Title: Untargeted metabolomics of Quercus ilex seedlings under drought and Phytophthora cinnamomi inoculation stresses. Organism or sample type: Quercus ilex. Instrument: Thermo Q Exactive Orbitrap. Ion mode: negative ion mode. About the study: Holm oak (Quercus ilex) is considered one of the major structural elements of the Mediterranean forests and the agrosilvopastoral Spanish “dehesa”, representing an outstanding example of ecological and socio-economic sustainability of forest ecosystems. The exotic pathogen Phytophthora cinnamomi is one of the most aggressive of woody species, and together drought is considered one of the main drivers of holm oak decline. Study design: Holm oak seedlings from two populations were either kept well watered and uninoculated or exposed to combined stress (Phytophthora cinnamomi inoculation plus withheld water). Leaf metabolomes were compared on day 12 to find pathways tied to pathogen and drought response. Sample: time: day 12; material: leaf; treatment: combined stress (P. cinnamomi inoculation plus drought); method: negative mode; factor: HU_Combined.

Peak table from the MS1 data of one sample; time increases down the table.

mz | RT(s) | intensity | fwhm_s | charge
695.401 | 552 | 5.6e6 | 3 | 1
763.389 | 552 | 2.1e6 | 3 | 1
389.291 | 552 | 7.8e5 | 4 | 1
102.957 | 553 | 1.4e6 | 16 | -
91.004 | 553 | 3.9e6 | 2 | -
825.464 | 553 | 3.1e6 | 2 | 1
893.452 | 553 | 9.6e5 | 3 | 1
575.307 | 554 | 1.5e6 | 3 | 1
239.067 | 554 | 1.5e6 | 3 | 1
89.024 | 555 | 1.3e6 | 116 | -
99.926 | 555 | 1.1e6 | 10 | -
233.155 | 555 | 2.2e6 | 3 | 1
184.916 | 555 | 1.2e6 | 145 | -
91.004 | 556 | 4.6e6 | 6 | -
101.934 | 556 | 4.1e6 | 4 | -
144.923 | 556 | 3.8e6 | 74 | -
112.982 | 557 | 3.6e6 | 12 | -
112.982 | 557 | 3.4e6 | 5 | -
269.131 | 557 | 4.5e6 | 3 | 1
391.306 | 558 | 2.0e6 | 3 | 1
99.926 | 558 | 1.1e6 | 3 | -
257.212 | 559 | 7.4e5 | 2 | -
387.286 | 560 | 1.1e6 | 3 | 1
99.926 | 561 | 1.1e6 | 2 | -
561.291 | 561 | 2.7e6 | 4 | 1
679.406 | 562 | 1.5e6 | 3 | 1
533.348 | 562 | 3.0e6 | 3 | 1
487.343 | 562 | 2.7e6 | 3 | 1
555.330 | 562 | 1.2e6 | 3 | 1
110.976 | 563 | 5.8e6 | 18 | -
91.004 | 563 | 4.4e6 | 4 | -
101.934 | 563 | 3.9e6 | 6 | -
102.957 | 563 | 1.5e6 | 3 | -
99.926 | 563 | 1.1e6 | 3 | -
91.004 | 564 | 3.9e6 | 2 | -
283.137 | 564 | 1.8e6 | 6 | 1
101.024 | 564 | 9.0e5 | 80 | -
825.464 | 565 | 4.6e6 | 3 | 1
893.452 | 565 | 1.6e6 | 3 | 1
102.957 | 566 | 1.3e6 | 4 | -
91.004 | 566 | 4.2e6 | 2 | 1
112.982 | 568 | 3.5e6 | 11 | -
413.254 | 568 | 1.4e6 | 3 | 1
101.934 | 569 | 3.9e6 | 5 | -
102.957 | 569 | 1.6e6 | 2 | -
99.926 | 570 | 1.1e6 | 6 | -
99.926 | 571 | 1.2e6 | 2 | -
112.982 | 571 | 4.0e6 | 6 | -
102.957 | 571 | 1.4e6 | 2 | -
91.004 | 571 | 4.0e6 | 2 | -
114.990 | 571 | 1.9e6 | 3 | -
99.926 | 572 | 1.1e6 | 7 | -
112.982 | 573 | 3.6e6 | 4 | -
101.934 | 575 | 3.8e6 | 5 | -
102.957 | 575 | 1.5e6 | 7 | -
101.934 | 576 | 3.7e6 | 3 | -
422.328 | 576 | 2.4e6 | 3 | 1
313.238 | 576 | 1.7e6 | 3 | 1
221.155 | 577 | 2.3e6 | 2 | 1
198.932 | 577 | 9.7e5 | 209 | -
112.982 | 577 | 3.9e6 | 5 | -
112.982 | 577 | 3.9e6 | 5 | -
91.004 | 578 | 4.0e6 | 3 | -
269.131 | 578 | 9.5e5 | 3 | 1
291.197 | 579 | 1.4e6 | 4 | 1
91.004 | 581 | 3.5e6 | 1 | -
361.200 | 582 | 5.6e6 | 3 | 1
429.187 | 582 | 2.1e6 | 3 | 1
91.004 | 582 | 3.9e6 | 5 | -
497.175 | 582 | 8.3e5 | 2 | 1
78.959 | 583 | 2.2e6 | 48 | -
101.934 | 583 | 3.7e6 | 2 | -
99.926 | 583 | 1.1e6 | 4 | -
113.024 | 584 | 9.4e5 | 22 | -
101.934 | 584 | 3.9e6 | 2 | -
471.348 | 584 | 1.1e6 | 2 | 1
114.990 | 585 | 2.2e6 | 15 | -
112.990 | 585 | 3.5e6 | 300 | -
102.957 | 585 | 1.5e6 | 9 | -
99.926 | 586 | 1.1e6 | 7 | -
250.145 | 587 | 6.0e6 | 2 | 1
669.349 | 587 | 1.3e6 | 4 | 1
101.934 | 587 | 4.2e6 | 3 | -
525.270 | 588 | 8.4e5 | 2 | 1
315.254 | 588 | 7.7e5 | 3 | 1
365.140 | 589 | 1.1e6 | 4 | -
91.004 | 590 | 4.6e6 | 3 | -
91.004 | 591 | 3.7e6 | 3 | -
102.957 | 591 | 1.5e6 | 4 | -
99.926 | 592 | 1.2e6 | 3 | -
101.934 | 593 | 4.2e6 | 9 | -
112.982 | 593 | 2.9e6 | 2 | -
525.270 | 593 | 2.1e6 | 2 | 1
295.228 | 595 | 4.4e6 | 3 | 1
363.215 | 595 | 8.2e5 | 3 | 1
99.926 | 596 | 1.2e6 | 3 | -
91.004 | 596 | 3.7e6 | 3 | -
112.982 | 596 | 3.7e6 | 4 | -
102.957 | 596 | 1.4e6 | 7 | -
101.934 | 597 | 4.2e6 | 2 | -
116.921 | 597 | 9.3e5 | 171 | -
91.004 | 598 | 3.2e6 | 2 | -
99.926 | 598 | 1.1e6 | 2 | -
669.349 | 598 | 7.7e5 | 3 | 1
101.934 | 598 | 4.1e6 | 3 | -
280.898 | 599 | 7.8e5 | 40 | -
166.994 | 600 | 5.4e6 | 19 | 1
857.340 | 600 | 2.6e6 | 3 | 1
773.337 | 600 | 1.2e6 | 3 | 1
711.336 | 600 | 7.9e5 | 2 | 1
80.155 | 600 | 7.9e5 | 2 | -
925.328 | 600 | 7.7e5 | 3 | 1
266.919 | 600 | 2.6e6 | 154 | -
311.223 | 600 | 1.6e6 | 2 | 1
112.981 | 601 | 3.3e6 | 4 | -
99.926 | 602 | 1.1e6 | 3 | -
101.934 | 602 | 4.1e6 | 3 | -
91.004 | 602 | 3.5e6 | 4 | -
112.982 | 603 | 4.1e6 | 7 | -
333.135 | 603 | 3.6e6 | 2 | 1
401.123 | 603 | 1.1e6 | 3 | 1
99.926 | 604 | 1.2e6 | 3 | -
112.982 | 604 | 3.8e6 | 1 | -
347.171 | 604 | 7.2e5 | 2 | -
78.959 | 604 | 1.9e6 | 2 | -
613.281 | 604 | 1.4e6 | 2 | 1
419.301 | 604 | 1.0e6 | 2 | 1
562.315 | 605 | 7.0e6 | 2 | 1
630.302 | 605 | 1.2e6 | 2 | 1
789.353 | 605 | 5.8e6 | 2 | 1
91.004 | 605 | 3.9e6 | 3 | -
773.337 | 605 | 1.1e6 | 2 | 1
857.340 | 606 | 2.1e6 | 2 | 1
527.286 | 606 | 1.1e6 | 2 | 1
474.263 | 606 | 3.4e6 | 2 | 1
365.231 | 606 | 2.2e6 | 2 | 1
433.219 | 606 | 1.0e6 | 2 | 1
297.153 | 607 | 6.3e6 | 6 | 1
471.348 | 607 | 3.1e6 | 2 | 1
539.335 | 607 | 1.2e6 | 2 | 1
517.353 | 607 | 1.2e6 | 2 | 1
98.939 | 608 | 1.3e6 | 61 | -
379.156 | 609 | 1.8e6 | 6 | 1
102.957 | 609 | 1.3e6 | 36 | -
695.287 | 610 | 1.8e6 | 2 | 1
611.283 | 610 | 1.4e6 | 2 | 1
645.258 | 610 | 1.4e6 | 2 | 1
549.283 | 610 | 1.2e6 | 2 | 1
112.982 | 610 | 3.5e6 | 4 | -
110.976 | 610 | 6.5e6 | 93 | -
212.911 | 610 | 2.1e6 | 59 | -
630.302 | 611 | 1.5e6 | 2 | 1
241.072 | 611 | 7.8e5 | 34 | -
91.004 | 611 | 3.9e6 | 6 | 1
78.959 | 612 | 2.0e6 | 14 | -
474.262 | 612 | 4.4e6 | 2 | 1
112.982 | 612 | 3.4e6 | 4 | -
112.982 | 612 | 3.8e6 | 3 | -
527.286 | 612 | 1.0e6 | 2 | 1
471.348 | 614 | 1.0e6 | 3 | -
723.381 | 615 | 4.3e6 | 2 | 1
695.287 | 615 | 1.8e6 | 2 | 1
99.926 | 615 | 1.3e6 | 11 | -
791.368 | 615 | 1.1e6 | 2 | 1
645.258 | 615 | 1.0e6 | 2 | 1
549.284 | 615 | 7.5e5 | 3 | 1
611.284 | 615 | 1.2e6 | 2 | 1
539.336 | 615 | 8.1e5 | 2 | 1
112.982 | 615 | 3.7e6 | 4 | -
553.263 | 616 | 2.5e6 | 4 | 1
478.390 | 616 | 1.8e6 | 3 | 1
485.276 | 616 | 4.8e6 | 4 | 1
299.259 | 616 | 3.7e6 | 3 | 1
91.004 | 616 | 4.0e6 | 4 | -
899.464 | 617 | 8.3e5 | 3 | 1
249.149 | 617 | 7.9e5 | 2 | -
112.981 | 618 | 3.4e6 | 6 | -
564.330 | 619 | 3.1e6 | 2 | 1
577.268 | 620 | 3.6e6 | 2 | 1
723.381 | 620 | 3.1e6 | 2 | 1
112.982 | 620 | 2.8e6 | 2 | -
791.368 | 620 | 7.6e5 | 2 | 1
593.273 | 620 | 4.5e6 | 3 | 1
476.278 | 620 | 2.0e6 | 2 | 1
101.934 | 621 | 4.5e6 | 6 | -
102.932 | 621 | 1.3e6 | 152 | -
132.923 | 622 | 8.0e5 | 102 | -
112.982 | 622 | 3.4e6 | 9 | -
519.369 | 622 | 1.7e6 | 2 | 1
587.356 | 622 | 1.3e6 | 2 | 1
377.161 | 622 | 1.5e6 | 3 | 1
327.190 | 623 | 1.4e6 | 14 | -
561.328 | 623 | 6.3e6 | 2 | 1
629.315 | 623 | 1.4e6 | 2 | 1
431.220 | 623 | 9.7e5 | 3 | 1
883.470 | 624 | 9.8e5 | 2 | 1
175.025 | 624 | 8.1e5 | 3 | -
112.982 | 625 | 3.9e6 | 2 | -
699.380 | 625 | 3.3e6 | 2 | 1
767.368 | 625 | 9.5e5 | 2 | 1
